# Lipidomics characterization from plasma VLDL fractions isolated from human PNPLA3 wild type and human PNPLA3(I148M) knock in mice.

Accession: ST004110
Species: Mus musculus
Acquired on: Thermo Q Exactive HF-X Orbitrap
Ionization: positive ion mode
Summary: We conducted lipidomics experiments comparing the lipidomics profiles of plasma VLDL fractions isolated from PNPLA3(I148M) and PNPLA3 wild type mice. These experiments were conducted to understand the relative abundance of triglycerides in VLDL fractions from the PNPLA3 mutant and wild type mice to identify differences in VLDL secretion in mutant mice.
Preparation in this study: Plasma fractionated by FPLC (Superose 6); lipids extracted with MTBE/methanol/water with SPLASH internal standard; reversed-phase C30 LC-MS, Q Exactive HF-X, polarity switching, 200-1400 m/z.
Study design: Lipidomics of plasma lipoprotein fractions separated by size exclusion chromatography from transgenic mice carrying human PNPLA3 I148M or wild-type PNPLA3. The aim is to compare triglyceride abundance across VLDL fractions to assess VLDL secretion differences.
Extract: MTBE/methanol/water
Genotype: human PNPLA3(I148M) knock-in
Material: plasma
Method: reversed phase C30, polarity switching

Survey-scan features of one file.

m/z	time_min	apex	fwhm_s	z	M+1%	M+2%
263.223	18.83	9.8e4	12	-	-	-
343.154	18.85	1.5e5	139	-	-	-
642.604	18.85	1.4e5	4	-	-	-
212.176	18.85	1.4e5	5	-	-	-
210.085	18.85	1.4e5	10	-	-	-
267.144	18.85	1.2e5	22	-	-	-
549.536	18.85	1.1e5	11	-	-	-
279.144	18.86	1.1e5	6	-	-	-
592.568	18.88	1.2e5	24	-	-	-
325.260	18.88	1.1e5	5	-	-	-
304.121	18.89	1.3e5	9	-	-	-
269.211	18.89	1.1e5	8	-	-	-
216.146	18.89	1.1e5	17	-	-	-
293.197	18.89	9.6e4	9	-	-	-
278.269	18.90	1.2e5	8	-	-	-
252.145	18.92	1.7e5	430	-	-	-
207.149	18.92	1.4e5	42	-	-	-
365.192	18.92	1.3e5	40	-	-	-
243.019	18.92	1.2e5	14	-	-	-
751.633	18.93	1.5e5	39	-	-	-
315.123	18.93	1.3e5	24	-	-	-
814.715	18.93	1.2e5	31	-	-	-
321.240	18.93	1.0e5	14	-	-	-
425.287	18.95	2.1e5	346	-	-	-
257.136	18.95	1.6e5	26	-	-	-
637.625	18.95	1.5e5	97	-	-	-
801.495	18.95	1.3e5	25	-	-	-
203.150	18.95	1.2e5	17	-	-	-
430.364	18.95	1.1e5	6	-	-	-
349.234	18.95	1.0e5	10	-	-	-
281.234	18.96	1.3e5	21	-	-	-
270.156	18.96	1.2e5	33	-	-	-
291.254	18.98	1.5e5	46	-	-	-
329.157	18.98	1.4e5	9	-	-	-
217.120	18.98	1.3e5	11	-	-	-
220.106	18.98	1.0e5	15	-	-	-
713.656	18.99	1.6e5	61	-	-	-
235.192	18.99	1.4e5	14	-	-	-
275.147	18.99	1.3e5	38	-	-	-
339.214	18.99	1.3e5	23	-	-	-
392.288	18.99	1.2e5	16	-	-	-
562.576	18.99	1.2e5	22	-	-	-
201.123	18.99	1.2e5	40	-	-	-
760.865	18.99	1.2e5	4	-	-	-
248.112	18.99	1.1e5	13	-	-	-
534.544	18.99	1.1e5	7	-	-	-
211.093	18.99	9.5e4	9	-	-	-
432.238	19.01	1.3e5	40	-	-	-
301.126	19.01	1.2e5	18	-	-	-
215.139	19.01	1.1e5	18	-	-	-
549.536	19.01	1.1e5	6	-	-	-
647.627	19.01	1.0e5	8	-	-	-
419.315	19.01	9.8e4	6	-	-	-
513.420	19.02	1.3e5	26	-	-	-
211.144	19.02	1.3e5	11	-	-	-
212.176	19.02	1.2e5	11	-	-	-
245.172	19.02	1.2e5	12	-	-	-
339.251	19.02	1.2e5	21	-	-	-
241.070	19.02	1.1e5	22	-	-	-
353.193	19.02	1.1e5	6	-	-	-
617.635	19.02	1.1e5	7	-	-	-
320.256	19.05	1.4e5	40	-	-	-
263.187	19.05	1.3e5	67	-	-	-
381.340	19.05	1.2e5	9	-	-	-
266.148	19.05	1.1e5	18	-	-	-
287.147	19.07	1.8e5	237	-	-	-
335.978	19.07	1.4e5	30	-	-	-
725.688	19.07	1.1e5	5	-	-	-
496.385	19.08	1.5e5	20	-	-	-
279.144	19.10	1.1e5	11	-	-	-
381.150	19.11	1.5e5	88	-	-	-
267.193	19.11	1.3e5	14	-	-	-
311.208	19.11	1.2e5	6	-	-	-
225.207	19.11	1.2e5	13	-	-	-
311.256	19.12	1.9e5	331	-	-	-
341.112	19.12	1.3e5	40	-	-	-
212.139	19.12	1.2e5	10	-	-	-
257.136	19.14	1.7e5	61	-	-	-
279.158	19.14	1.2e5	13	-	-	-
315.122	19.14	1.2e5	7	-	-	-
295.151	19.14	1.1e5	11	-	-	-
261.196	19.15	1.7e5	64	-	-	-
297.204	19.17	1.3e5	29	-	-	-
732.618	19.18	1.4e5	4	-	-	-
541.451	19.18	1.1e5	8	-	-	-
228.117	19.18	1.0e5	12	-	-	-
224.780	19.20	1.4e5	17	-	-	-
217.120	19.20	1.2e5	5	-	-	-
233.154	19.20	1.1e5	10	-	-	-
333.240	19.21	1.2e5	24	-	-	-
211.144	19.21	1.2e5	8	-	-	-
267.144	19.21	1.2e5	21	-	-	-
1017.895	19.23	3.1e5	8	1	81	-
995.912	19.23	2.9e5	8	1	62	41
341.230	19.23	1.5e5	47	-	-	-
366.139	19.23	1.3e5	8	-	-	-
220.106	19.23	1.2e5	6	-	-	-
679.635	19.24	2.0e5	102	-	-	-
329.245	19.24	9.4e4	6	-	-	-
531.525	19.26	1.3e5	24	-	-	-
513.420	19.26	1.3e5	17	-	-	-
212.159	19.27	2.5e5	384	-	-	-
209.165	19.27	1.3e5	14	-	-	-
243.182	19.27	1.3e5	33	-	-	-
407.335	19.27	1.1e5	6	-	-	-
294.228	19.27	1.0e5	5	-	-	-
591.565	19.29	3.0e5	109	-	-	-
293.197	19.29	1.6e5	18	-	-	-
258.156	19.29	1.5e5	50	-	-	-
339.214	19.29	1.4e5	18	-	-	-
275.147	19.29	1.3e5	5	-	-	-
466.375	19.29	1.1e5	13	-	-	-
557.446	19.29	1.1e5	9	-	-	-
235.192	19.30	1.4e5	10	-	-	-
321.264	19.31	1.5e5	76	-	-	-
413.324	19.31	1.3e5	23	-	-	-
357.152	19.31	1.1e5	8	-	-	-
297.167	19.33	1.4e5	30	-	-	-
351.214	19.33	1.3e5	8	-	-	-
477.478	19.33	1.2e5	7	-	-	-
364.306	19.33	1.1e5	5	-	-	-
245.161	19.33	1.0e5	21	-	-	-
201.123	19.33	1.0e5	18	-	-	-
271.176	19.34	1.3e5	53	-	-	-
343.154	19.34	1.2e5	11	-	-	-
282.192	19.34	1.2e5	6	-	-	-
240.190	19.34	1.2e5	10	-	-	-
499.404	19.34	1.1e5	16	-	-	-
370.332	19.34	1.0e5	12	-	-	-
213.171	19.36	2.0e5	391	-	-	-
323.183	19.36	1.5e5	108	-	-	-
295.224	19.36	1.5e5	30	-	-	-
204.124	19.36	1.5e5	36	-	-	-
689.644	19.36	1.5e5	57	-	-	-
217.120	19.36	1.2e5	10	-	-	-
215.139	19.36	1.1e5	7	-	-	-
210.085	19.37	1.4e5	34	-	-	-
224.780	19.37	1.4e5	13	-	-	-
814.715	19.37	1.4e5	17	-	-	-
669.629	19.37	1.2e5	8	-	-	-
265.133	19.39	1.8e5	58	-	-	-
337.160	19.39	1.4e5	73	-	-	-
406.293	19.39	1.4e5	34	-	-	-
240.153	19.39	1.4e5	49	-	-	-
392.288	19.39	1.2e5	31	-	-	-
329.157	19.39	1.2e5	12	-	-	-
275.146	19.39	9.8e4	5	-	-	-
378.321	19.40	1.5e5	54	-	-	-
240.108	19.40	1.4e5	49	-	-	-
365.192	19.40	1.3e5	24	-	-	-
531.525	19.40	1.2e5	5	-	-	-
549.537	19.40	1.1e5	18	-	-	-
333.240	19.40	1.1e5	4	-	-	-
266.148	19.42	1.5e5	20	-	-	-
373.183	19.42	1.5e5	19	-	-	-
562.576	19.42	1.5e5	40	-	-	-
248.112	19.42	1.4e5	15	-	-	-
364.306	19.42	1.3e5	11	-	-	-
272.185	19.45	1.2e5	5	-	-	-
661.661	19.48	1.8e5	35	-	-	-
408.332	19.48	1.6e5	412	-	-	-
211.169	19.48	1.2e5	7	-	-	-
219.145	19.49	2.4e5	446	-	-	-
270.156	19.49	1.6e5	32	-	-	-
510.403	19.49	1.5e5	18	-	-	-
210.098	19.49	1.3e5	32	-	-	-
266.223	19.49	1.2e5	5	-	-	-
475.393	19.49	1.1e5	7	-	-	-
250.130	19.49	1.1e5	4	-	-	-
452.358	19.51	1.8e5	248	-	-	-
277.069	19.51	1.5e5	25	-	-	-
335.978	19.51	1.5e5	24	-	-	-
212.176	19.51	1.5e5	30	-	-	-
241.070	19.51	1.2e5	18	-	-	-
203.150	19.51	1.2e5	9	-	-	-
419.315	19.51	1.2e5	5	-	-	-
309.131	19.52	1.6e5	165	-	-	-
331.209	19.52	1.6e5	30	-	-	-
432.238	19.52	1.4e5	4	-	-	-
251.223	19.52	1.3e5	6	-	-	-
251.125	19.52	1.2e5	33	-	-	-
305.157	19.52	1.2e5	11	-	-	-
309.167	19.52	1.2e5	21	-	-	-
274.201	19.52	1.0e5	6	-	-	-
309.203	19.53	2.0e5	272	-	-	-
413.324	19.53	1.9e5	10	-	-	-
341.112	19.53	1.7e5	22	-	-	-
277.202	19.53	1.6e5	4	-	-	-
281.233	19.53	1.3e5	26	-	-	-
262.050	19.53	1.2e5	9	-	-	-
245.136	19.53	1.1e5	5	-	-	-
540.411	19.53	1.0e5	7	-	-	-
659.514	19.53	1.0e5	10	-	-	-
633.630	19.55	2.3e5	114	-	-	-
297.167	19.55	1.6e5	39	-	-	-
228.146	19.55	1.4e5	10	-	-	-
261.196	19.55	1.4e5	6	-	-	-
592.567	19.55	1.3e5	18	-	-	-
458.339	19.55	1.1e5	11	-	-	-
343.246	19.56	1.5e5	47	-	-	-
245.161	19.56	1.2e5	27	-	-	-
368.316	19.56	1.1e5	9	-	-	-
785.688	19.58	1.6e5	11	-	-	-
207.149	19.58	1.4e5	18	-	-	-
288.922	19.58	1.3e5	11	-	-	-
329.157	19.58	1.2e5	7	-	-	-
267.193	19.58	1.1e5	8	-	-	-
942.755	19.59	3.6e5	7	1	67	-
283.187	19.59	2.0e5	404	-	-	-
381.340	19.59	1.4e5	21	-	-	-
279.144	19.59	1.3e5	8	-	-	-
225.207	19.59	1.3e5	14	-	-	-
740.579	19.61	1.9e5	49	-	-	-
278.160	19.61	1.5e5	92	-	-	-
295.224	19.61	1.4e5	8	-	-	-
297.192	19.61	1.3e5	8	-	-	-
276.157	19.61	1.2e5	6	-	-	-
302.234	19.61	1.1e5	13	-	-	-
992.772	19.62	4.3e5	6	1	67	-
232.155	19.62	2.2e5	287	-	-	-
264.181	19.62	1.4e5	47	-	-	-
341.230	19.62	1.2e5	32	-	-	-
321.204	19.62	1.2e5	11	-	-	-
360.324	19.64	1.7e5	100	-	-	-
315.122	19.64	1.1e5	9	-	-	-
271.176	19.67	1.4e5	19	-	-	-
311.208	19.67	1.2e5	16	-	-	-
293.197	19.67	1.1e5	11	-	-	-
743.678	19.68	1.6e5	7	-	-	-
265.003	19.68	1.2e5	22	-	-	-
672.526	19.68	1.2e5	14	-	-	-
266.148	19.68	1.1e5	4	-	-	-
816.711	19.70	1.7e5	8	-	-	-
207.149	19.70	1.4e5	4	-	-	-
339.251	19.70	1.1e5	11	-	-	-
476.307	19.70	1.1e5	16	-	-	-
321.240	19.70	9.7e4	4	-	-	-
668.618	19.71	1.7e5	13	-	-	-
369.350	19.71	1.4e5	8	-	-	-
275.147	19.71	1.2e5	4	-	-	-
240.108	19.71	1.2e5	31	-	-	-
669.629	19.71	1.2e5	7	-	-	-
361.233	19.71	1.2e5	11	-	-	-
235.118	19.71	1.2e5	10	-	-	-
341.266	19.72	3.7e5	371	-	-	-
893.743	19.72	1.9e5	5	-	-	-
243.181	19.72	1.1e5	7	-	-	-
240.190	19.74	1.4e5	25	-	-	-
688.521	19.74	1.3e5	21	-	-	-
203.150	19.74	1.0e5	5	-	-	-
561.572	19.75	3.2e5	125	-	-	-
327.202	19.75	1.2e5	8	-	-	-
283.070	19.75	1.1e5	10	-	-	-
365.192	19.77	1.4e5	35	-	-	-
335.219	19.77	1.4e5	47	-	-	-
210.085	19.77	1.3e5	11	-	-	-
354.285	19.77	1.2e5	10	-	-	-
297.203	19.77	1.1e5	11	-	-	-
228.117	19.77	1.1e5	4	-	-	-
496.385	19.78	1.7e5	56	-	-	-
272.186	19.78	1.5e5	39	-	-	-
304.121	19.78	1.2e5	24	-	-	-
235.192	19.78	1.2e5	7	-	-	-
299.219	19.78	1.1e5	15	-	-	-
265.127	19.80	1.5e5	11	-	-	-
647.628	19.80	1.5e5	33	-	-	-
229.191	19.80	1.1e5	15	-	-	-
325.235	19.80	1.1e5	11	-	-	-
229.105	19.81	1.4e5	55	-	-	-
323.219	19.81	1.3e5	22	-	-	-
271.176	19.83	1.5e5	37	-	-	-
973.726	19.83	1.4e5	4	-	-	-
791.691	19.84	1.4e5	11	-	-	-
266.223	19.86	1.1e5	6	-	-	-
369.261	19.86	1.0e5	11	-	-	-
329.157	19.87	1.1e5	16	-	-	-
343.154	19.87	1.1e5	11	-	-	-
873.695	19.89	2.0e5	6	-	-	-
686.656	19.89	1.3e5	40	-	-	-
328.285	19.89	1.3e5	12	-	-	-
249.133	19.89	1.2e5	11	-	-	-
843.728	19.89	1.1e5	9	-	-	-
288.130	19.89	1.1e5	9	-	-	-
689.643	19.90	1.7e5	58	-	-	-
288.922	19.90	1.1e5	8	-	-	-
892.740	19.91	3.5e5	8	1	72	-
221.176	19.91	2.1e5	324	-	-	-
209.165	19.91	1.8e5	43	-	-	-
923.711	19.93	3.7e5	8	1	66	-
277.202	19.93	1.4e5	24	-	-	-
321.264	19.93	1.4e5	19	-	-	-
258.156	19.93	1.3e5	24	-	-	-
432.238	19.93	1.3e5	6	-	-	-
220.106	19.93	1.3e5	38	-	-	-
816.713	19.93	1.3e5	12	-	-	-
590.607	19.93	1.3e5	7	-	-	-
201.123	19.93	1.2e5	6	-	-	-
282.117	19.94	1.8e5	126	-	-	-
203.150	19.94	1.1e5	8	-	-	-
942.755	19.96	2.0e5	5	-	-	-
647.627	19.96	1.5e5	12	-	-	-
304.121	19.96	1.3e5	10	-	-	-
335.978	19.96	1.2e5	4	-	-	-
367.171	19.96	1.1e5	11	-	-	-
414.270	19.97	1.7e5	90	-	-	-
301.126	19.97	1.3e5	17	-	-	-
311.219	19.97	1.0e5	7	-	-	-
899.711	19.99	4.0e5	14	1	68	-
281.160	19.99	1.7e5	101	-	-	-
413.324	19.99	1.3e5	8	-	-	-
965.792	19.99	1.3e5	4	-	-	-
562.575	19.99	1.2e5	15	-	-	-
343.246	19.99	1.1e5	7	-	-	-
761.672	20.00	1.5e5	13	-	-	-
723.520	20.00	1.4e5	13	-	-	-
278.269	20.00	1.4e5	16	-	-	-
265.133	20.00	1.2e5	11	-	-	-
211.144	20.00	1.2e5	5	-	-	-
1015.810	20.02	3.1e5	6	1	68	-
945.834	20.02	1.7e5	6	-	-	-
341.157	20.02	1.6e5	39	-	-	-
291.254	20.02	1.5e5	31	-	-	-
245.161	20.02	1.3e5	9	-	-	-
680.579	20.03	3.2e5	132	-	-	-
882.739	20.03	2.1e5	4	-	-	-
215.139	20.03	1.4e5	9	-	-	-
477.478	20.03	1.2e5	9	-	-	-
453.398	20.05	1.8e5	340	-	-	-
801.495	20.05	1.5e5	18	-	-	-
278.160	20.05	1.3e5	11	-	-	-
669.628	20.05	1.3e5	6	-	-	-
240.190	20.05	1.1e5	5	-	-	-
373.183	20.06	1.7e5	24	-	-	-
311.145	20.06	1.6e5	125	-	-	-
210.085	20.06	1.5e5	17	-	-	-
339.214	20.06	1.3e5	25	-	-	-
321.264	20.06	1.3e5	4	-	-	-
251.125	20.06	1.2e5	5	-	-	-
203.150	20.06	1.1e5	4	-	-	-
432.238	20.08	1.7e5	8	-	-	-
524.367	20.08	1.3e5	5	-	-	-
392.288	20.09	1.7e5	11	-	-	-
360.324	20.11	1.3e5	17	-	-	-
294.939	20.12	1.9e5	53	-	-	-
335.978	20.12	1.7e5	12	-	-	-
212.139	20.12	1.6e5	19	-	-	-
357.152	20.12	1.6e5	20	-	-	-
248.112	20.12	1.3e5	9	-	-	-
294.228	20.12	1.3e5	16	-	-	-
873.695	20.13	3.3e5	7	-	-	-
994.786	20.13	2.6e5	5	1	77	-
740.578	20.13	1.4e5	8	-	-	-
329.157	20.13	1.4e5	9	-	-	-
240.153	20.13	1.3e5	24	-	-	-
842.723	20.15	2.9e5	7	-	-	-
338.217	20.15	1.7e5	224	-	-	-
409.312	20.16	3.3e5	158	-	-	-
973.726	20.16	2.1e5	4	-	-	-
814.715	20.16	2.0e5	98	-	-	-
210.160	20.16	1.8e5	340	-	-	-
542.427	20.16	1.8e5	219	-	-	-
746.661	20.16	1.7e5	9	-	-	-
369.349	20.16	1.6e5	4	-	-	-
277.069	20.16	1.6e5	9	-	-	-
277.202	20.16	1.5e5	11	-	-	-
265.177	20.16	1.0e5	10	-	-	-
392.313	20.18	3.5e5	147	-	-	-
244.140	20.18	2.0e5	144	-	-	-
243.019	20.18	1.0e5	6	-	-	-
308.243	20.19	2.2e5	223	-	-	-
241.070	20.19	1.4e5	33	-	-	-
518.260	20.19	1.2e5	11	-	-	-
364.305	20.19	1.2e5	22	-	-	-
385.293	20.21	2.3e5	256	-	-	-
823.679	20.21	1.8e5	7	-	-	-
266.197	20.21	1.8e5	266	-	-	-
744.674	20.21	1.8e5	99	-	-	-
265.127	20.21	1.7e5	17	-	-	-
286.238	20.21	1.6e5	19	-	-	-
378.321	20.21	1.6e5	36	-	-	-
240.108	20.21	1.1e5	4	-	-	-
241.096	20.22	2.4e5	184	-	-	-
906.756	20.22	2.3e5	4	-	-	-
231.120	20.22	1.9e5	255	-	-	-
248.187	20.22	1.7e5	89	-	-	-
230.248	20.22	1.4e5	7	-	-	-
499.404	20.22	1.3e5	17	-	-	-
349.234	20.22	1.2e5	4	-	-	-
792.708	20.24	3.8e5	7	1	55	-
283.187	20.24	1.8e5	46	-	-	-
263.187	20.25	1.4e5	40	-	-	-
429.319	20.27	1.7e5	16	-	-	-
267.157	20.27	1.5e5	5	-	-	-
207.149	20.27	1.4e5	34	-	-	-
323.219	20.27	1.4e5	12	-	-	-
275.147	20.27	1.3e5	11	-	-	-
770.690	20.28	2.0e5	109	-	-	-
280.176	20.28	2.0e5	223	-	-	-
255.145	20.28	1.8e5	143	-	-	-
254.161	20.28	1.7e5	380	-	-	-
